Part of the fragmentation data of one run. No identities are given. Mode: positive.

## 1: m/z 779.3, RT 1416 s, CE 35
287.0 : 215 | 449.1 : 381 | 573.2 : 7753 | 599.1 : 678 | 617.0 : 697 | 635.3 : 317 | 735.1 : 9999 | 761.1 : 2289

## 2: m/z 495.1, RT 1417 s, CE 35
229.2 : 354 | 247.1 : 248 | 271.1 : 213 | 409.1 : 839 | 433.3 : 331 | 451.1 : 9999

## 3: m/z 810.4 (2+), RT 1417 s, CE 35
308.3 : 256 | 666.0 : 1479 | 680.0 : 4995 | 680.9 : 683 | 722.5 : 1479 | 727.7 : 466 | 736.5 : 9999 | 737.4 : 684 | 788.1 : 1625 | 788.9 : 226 | 793.1 : 994 | 794.1 : 225 | 801.7 : 394 | 994.5 : 370 | 995.5 : 209 | 1065.4 : 909 | 1066.6 : 302 | 1164.5 : 1640 | 1165.5 : 1029 | 1221.6 : 760 | 1222.6 : 414

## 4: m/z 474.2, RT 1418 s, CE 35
212.4 : 920 | 213.1 : 3261 | 231.0 : 5424 | 299.1 : 801 | 316.3 : 979 | 317.0 : 3857 | 334.4 : 2541 | 335.0 : 9999 | 387.9 : 214 | 439.0 : 1246

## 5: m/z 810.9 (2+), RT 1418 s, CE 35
538.4 : 213 | 666.0 : 1654 | 671.0 : 212 | 680.0 : 5195 | 681.0 : 629 | 722.6 : 1442 | 723.4 : 213 | 727.6 : 697 | 736.6 : 9999 | 788.1 : 1863 | 793.2 : 1072 | 801.6 : 385 | 994.3 : 357 | 1065.4 : 756 | 1066.4 : 473 | 1164.5 : 1523 | 1165.5 : 978 | 1221.5 : 619 | 1222.5 : 366

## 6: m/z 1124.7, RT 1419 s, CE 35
994.6 : 358 | 995.5 : 812 | 1038.6 : 323 | 1065.6 : 3437 | 1066.6 : 9999 | 1067.5 : 212 | 1096.5 : 343 | 1105.8 : 939 | 1106.6 : 2136

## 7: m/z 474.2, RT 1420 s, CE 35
212.5 : 713 | 213.1 : 2866 | 230.9 : 3603 | 299.0 : 715 | 316.5 : 788 | 317.1 : 2490 | 334.9 : 9999 | 421.0 : 247 | 438.8 : 964

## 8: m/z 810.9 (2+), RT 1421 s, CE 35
456.2 : 332 | 665.8 : 818 | 666.5 : 1075 | 679.7 : 2712 | 680.4 : 2676 | 722.6 : 1780 | 727.5 : 462 | 728.4 : 403 | 736.5 : 9999 | 737.4 : 850 | 788.0 : 1781 | 792.6 : 361 | 793.6 : 627 | 801.6 : 309 | 994.4 : 392 | 1065.3 : 536 | 1066.5 : 380 | 1164.5 : 1629 | 1165.5 : 973 | 1166.5 : 259 | 1221.5 : 692 | 1222.5 : 397

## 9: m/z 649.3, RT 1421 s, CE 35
315.2 : 1363 | 371.2 : 471 | 428.1 : 813 | 436.1 : 597 | 442.3 : 893 | 454.9 : 539 | 481.3 : 494 | 486.8 : 835 | 487.6 : 422 | 494.0 : 2157 | 525.3 : 1158 | 526.2 : 9999 | 545.0 : 942 | 557.2 : 449 | 561.3 : 937 | 563.1 : 511 | 585.3 : 737 | 605.2 : 7089 | 617.0 : 2446 | 617.7 : 485 | 619.2 : 617 | 631.1 : 6415

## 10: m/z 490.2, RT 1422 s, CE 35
207.2 : 991 | 225.1 : 1589 | 231.2 : 933 | 317.2 : 1865 | 335.0 : 3393 | 337.3 : 1041 | 338.6 : 466 | 353.2 : 790 | 354.3 : 622 | 361.7 : 946 | 366.3 : 1278 | 383.5 : 854 | 431.2 : 673 | 437.2 : 721 | 446.1 : 1854 | 448.6 : 475 | 453.8 : 1027 | 455.0 : 5610 | 460.3 : 472 | 471.0 : 484 | 472.1 : 4426 | 472.8 : 9999

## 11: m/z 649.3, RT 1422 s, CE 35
303.3 : 444 | 421.1 : 532 | 429.8 : 598 | 468.2 : 384 | 480.2 : 627 | 487.2 : 615 | 494.2 : 1816 | 508.3 : 579 | 515.3 : 358 | 519.5 : 339 | 520.3 : 294 | 526.0 : 9999 | 527.0 : 599 | 563.2 : 738 | 589.4 : 237 | 599.1 : 939 | 604.6 : 613 | 605.3 : 3803 | 606.4 : 277 | 613.2 : 267 | 616.8 : 1876 | 631.1 : 4294

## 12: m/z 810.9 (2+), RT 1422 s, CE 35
439.2 : 339 | 666.0 : 2308 | 671.0 : 296 | 680.0 : 8305 | 681.0 : 620 | 722.6 : 2464 | 727.6 : 659 | 728.4 : 380 | 736.3 : 9999 | 736.9 : 7616 | 788.0 : 3481 | 788.9 : 317 | 792.7 : 424 | 793.5 : 970 | 801.6 : 551 | 994.4 : 765 | 1065.5 : 1220 | 1066.5 : 765 | 1164.5 : 2925 | 1165.5 : 1726 | 1221.5 : 1219 | 1222.5 : 721

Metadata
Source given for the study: Arabidopsis thaliana
Instrument: LTQ-FT (Thermo Fisher Scientific)
Run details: tissue: leaf; organism: Arabidopsis thaliana; isolate: KDRI2022_SE20_AT0001; genotype: wild-type
Data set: Arabidopsis thaliana leaf metabolite analysis for a software test
